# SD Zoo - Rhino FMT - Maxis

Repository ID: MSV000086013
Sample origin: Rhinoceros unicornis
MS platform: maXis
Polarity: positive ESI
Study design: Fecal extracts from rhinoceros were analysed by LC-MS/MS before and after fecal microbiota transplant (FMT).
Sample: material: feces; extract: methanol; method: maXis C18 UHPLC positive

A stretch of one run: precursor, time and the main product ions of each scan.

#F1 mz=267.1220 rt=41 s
[107.0850, 5]; [116.0704, 5];
[120.0792, 6]; [123.0803, 8];
[131.0028, 15]; [136.0161, 5];
[136.0776, 5]; [150.0775, 100];
[151.0813, 8]; [153.0445, 9];
[165.1040, 5]; [166.0854, 11]

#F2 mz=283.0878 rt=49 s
[105.0707, 6]; [119.0349, 11];
[123.0774, 12]; [131.0012, 6];
[136.0621, 100]; [137.0917, 4];
[176.0729, 4]; [223.0962, 5];
[266.1364, 5]

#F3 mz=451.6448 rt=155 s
[97.0284, 20]; [98.9804, 3];
[130.0505, 9]; [132.0558, 2];
[159.0697, 2]; [168.0653, 5];
[177.0783, 7]; [187.0608, 3];
[196.0578, 4]; [204.0881, 100];
[205.0903, 17]; [206.0915, 5];
[210.0176, 3]; [242.0662, 7]

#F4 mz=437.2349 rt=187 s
[135.0429, 8]; [156.0731, 8];
[243.1306, 6]; [251.1247, 10];
[257.0825, 7]; [261.0456, 7];
[265.1039, 10]; [272.0758, 7];
[299.0766, 8]; [316.1544, 14];
[317.1328, 7]; [317.1624, 5];
[437.2357, 100]

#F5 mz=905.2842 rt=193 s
[903.2667, 15]; [905.2818, 100]

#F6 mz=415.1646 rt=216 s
[171.0362, 5]; [189.0442, 7];
[207.0555, 3]; [209.0484, 21];
[227.0596, 62]; [228.0660, 8];
[245.0702, 100]; [246.0706, 9];
[263.0801, 85]; [264.0829, 11];
[281.0909, 5]; [361.1646, 3];
[413.2211, 3]; [415.1622, 8]

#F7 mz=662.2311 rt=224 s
[249.0914, 7]; [253.0866, 3];
[267.1022, 21]; [268.1057, 4];
[285.1131, 3]; [295.0968, 100];
[296.1006, 20]; [297.1030, 3];
[313.1074, 12]; [314.1109, 2]

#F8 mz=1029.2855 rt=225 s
[343.0853, 3]; [369.0649, 33];
[370.0690, 5]; [387.0757, 100];
[388.0797, 22]; [389.0817, 4];
[699.1749, 97]; [700.1787, 41];
[701.1812, 10]

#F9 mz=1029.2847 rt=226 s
[353.0988, 4]; [369.0130, 3];
[369.0647, 29]; [370.0659, 8];
[375.0852, 7]; [387.0058, 3];
[387.0759, 100]; [388.0768, 15];
[389.0777, 4]; [391.0653, 3];
[699.1743, 80]; [700.1759, 34];
[701.1865, 8]; [743.1360, 3]

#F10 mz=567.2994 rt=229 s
[89.0609, 17]; [111.0437, 5];
[133.0853, 12]; [177.1143, 6];
[295.1515, 5]; [349.1793, 6];
[353.0992, 6]; [369.0670, 5];
[387.0767, 6]; [564.2955, 29];
[564.7939, 16]; [565.2629, 7];
[565.3130, 10]; [567.2996, 100]

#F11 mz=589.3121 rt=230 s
[89.0604, 3]; [123.0425, 2];
[133.0861, 5]; [137.0582, 2];
[177.1120, 3]; [261.1304, 5];
[305.1537, 2]; [437.2355, 3];
[481.2561, 2]; [558.0142, 2];
[586.3045, 24]; [586.8042, 16];
[587.3079, 13]; [589.3118, 100]

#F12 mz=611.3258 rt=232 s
[89.0601, 2]; [133.0856, 3];
[261.1324, 2]; [277.1020, 2];
[301.0930, 2]; [365.1631, 2];
[393.1996, 2]; [402.2046, 2];
[586.8088, 2]; [608.3128, 18];
[608.8204, 14]; [609.3275, 9];
[609.8209, 2]; [611.3246, 100]

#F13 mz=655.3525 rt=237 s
[89.0583, 5]; [111.0462, 3];
[133.0848, 7]; [177.1076, 3];
[311.0915, 3]; [333.0661, 2];
[393.2132, 3]; [481.2621, 2];
[525.2847, 3]; [652.3401, 19];
[652.8396, 17]; [653.3467, 8];
[653.8448, 3]; [655.3522, 100]

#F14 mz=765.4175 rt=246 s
[89.0608, 9]; [133.0849, 11];
[148.0593, 5]; [155.0723, 3];
[175.0956, 3]; [181.0837, 4];
[421.0819, 3]; [437.2275, 4];
[481.2579, 6]; [558.1974, 4];
[762.4081, 13]; [762.9056, 9];
[763.4242, 6]; [765.4180, 100]

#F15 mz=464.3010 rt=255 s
[133.0661, 8]; [136.0612, 5];
[152.0563, 10]; [157.0636, 11];
[163.0377, 5]; [229.1352, 5];
[237.1130, 5]; [257.1315, 5];
[287.1415, 6]; [291.1925, 4];
[315.0540, 4]; [344.2128, 4];
[462.2749, 10]; [464.3020, 100]

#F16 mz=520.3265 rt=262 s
[137.0618, 2]; [151.0773, 2];
[175.1481, 2]; [255.1243, 2];
[355.0819, 2]; [356.2597, 2];
[377.1558, 2]; [384.2532, 3];
[390.1560, 2]; [402.2724, 2];
[420.2737, 4]; [421.2735, 2];
[477.1213, 3]; [520.3271, 100]

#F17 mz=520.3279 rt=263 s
[111.0788, 6]; [119.0840, 6];
[155.0690, 5]; [175.1083, 5];
[189.1295, 5]; [195.0985, 5];
[255.1173, 5]; [287.1362, 5];
[309.1636, 6]; [367.1188, 6];
[384.2348, 6]; [518.2917, 7];
[518.3519, 5]; [520.3248, 100]

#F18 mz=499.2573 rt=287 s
[251.0943, 6]; [257.1069, 3];
[267.1225, 3]; [269.1069, 36];
[270.1110, 4]; [287.1168, 55];
[288.1194, 7]; [305.1273, 100];
[306.1312, 12]; [323.1359, 8];
[331.0831, 3]; [386.2703, 3];
[404.2815, 3]; [499.2567, 15]

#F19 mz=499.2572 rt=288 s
[93.0683, 9]; [123.0425, 10];
[195.0995, 9]; [237.1101, 17];
[269.1069, 46]; [287.1173, 44];
[295.1487, 10]; [305.1272, 100];
[306.1344, 10]; [311.1442, 12];
[323.1373, 12]; [386.2728, 13];
[497.2791, 11]; [499.2632, 17]

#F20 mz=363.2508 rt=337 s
[95.0854, 4]; [167.0708, 6];
[175.0241, 5]; [209.0788, 6];
[361.2355, 14]; [363.2489, 100]

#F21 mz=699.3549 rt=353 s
[121.1015, 3]; [123.0421, 2];
[165.0543, 2]; [181.0815, 2];
[195.1002, 3]; [233.0782, 2];
[287.1183, 2]; [337.1116, 2];
[338.1617, 2]; [341.1585, 3];
[437.1939, 6]; [537.3110, 10];
[538.3099, 4]; [699.3578, 100]

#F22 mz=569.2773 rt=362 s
[123.0437, 13]; [135.0825, 8];
[158.0824, 10]; [181.0832, 10];
[197.0772, 9]; [251.1260, 8];
[255.1235, 7]; [299.2595, 16];
[309.1336, 7]; [481.2275, 8];
[510.2575, 7]; [541.2825, 7];
[567.3355, 11]; [569.2781, 100]

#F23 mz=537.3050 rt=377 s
[123.0418, 3]; [145.1005, 3];
[179.0668, 2]; [193.0839, 5];
[211.0945, 2]; [235.1322, 2];
[249.1140, 4]; [267.1218, 3];
[277.2192, 2]; [279.1588, 3];
[291.1568, 3]; [307.1505, 2];
[479.3163, 2]; [537.3027, 100]

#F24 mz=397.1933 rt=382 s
[119.0853, 39]; [123.0436, 38];
[157.0202, 43]; [200.0362, 40];
[210.0799, 53]; [237.1101, 100];
[395.1972, 48]

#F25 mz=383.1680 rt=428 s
[123.0429, 86]; [135.1172, 53];
[137.0563, 59]; [151.0733, 77];
[157.0195, 59]; [195.1399, 48];
[209.0837, 50]; [215.1819, 49];
[237.1094, 50]; [345.2320, 96];
[355.2176, 100]; [357.2357, 57];
[373.2277, 64]; [374.2257, 59]

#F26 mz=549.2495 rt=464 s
[191.0708, 6]; [193.0859, 6];
[197.0757, 4]; [209.0786, 5];
[237.1098, 8]; [263.1227, 5];
[421.2424, 6]; [433.1995, 9];
[478.2389, 9]; [493.2589, 9];
[521.2557, 31]; [522.2598, 10];
[523.2686, 17]; [549.2482, 100]

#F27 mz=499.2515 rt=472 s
[123.0417, 72]; [137.0570, 47];
[163.0730, 33]; [181.0850, 96];
[193.0849, 33]; [197.0788, 37];
[223.0902, 34]; [235.1314, 36];
[237.1100, 100]; [267.1276, 31];
[295.1476, 41]; [307.1524, 26];
[309.1664, 28]; [497.3672, 29]

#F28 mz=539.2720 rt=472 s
[123.0417, 21]; [137.0564, 6];
[181.0858, 13]; [201.0479, 7];
[209.0807, 8]; [223.0926, 7];
[235.1347, 9]; [237.1109, 10];
[295.1153, 9]; [295.1431, 9];
[353.1560, 7]; [495.2609, 7];
[537.2594, 8]; [539.2650, 100]

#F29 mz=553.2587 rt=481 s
[123.0405, 11]; [137.0608, 5];
[181.0837, 5]; [223.1006, 7];
[237.1116, 13]; [293.1377, 8];
[295.1568, 5]; [311.1498, 7];
[323.1442, 4]; [363.1739, 4];
[365.1948, 4]; [551.2673, 10];
[551.3458, 5]; [553.2574, 100]

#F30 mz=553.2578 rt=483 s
[97.0656, 6]; [123.0428, 9];
[137.0566, 5]; [181.0836, 6];
[195.1010, 6]; [223.0966, 5];
[237.1108, 13]; [251.1212, 5];
[253.1040, 5]; [307.1506, 6];
[419.1843, 11]; [551.2615, 8];
[551.3273, 5]; [553.2571, 100]
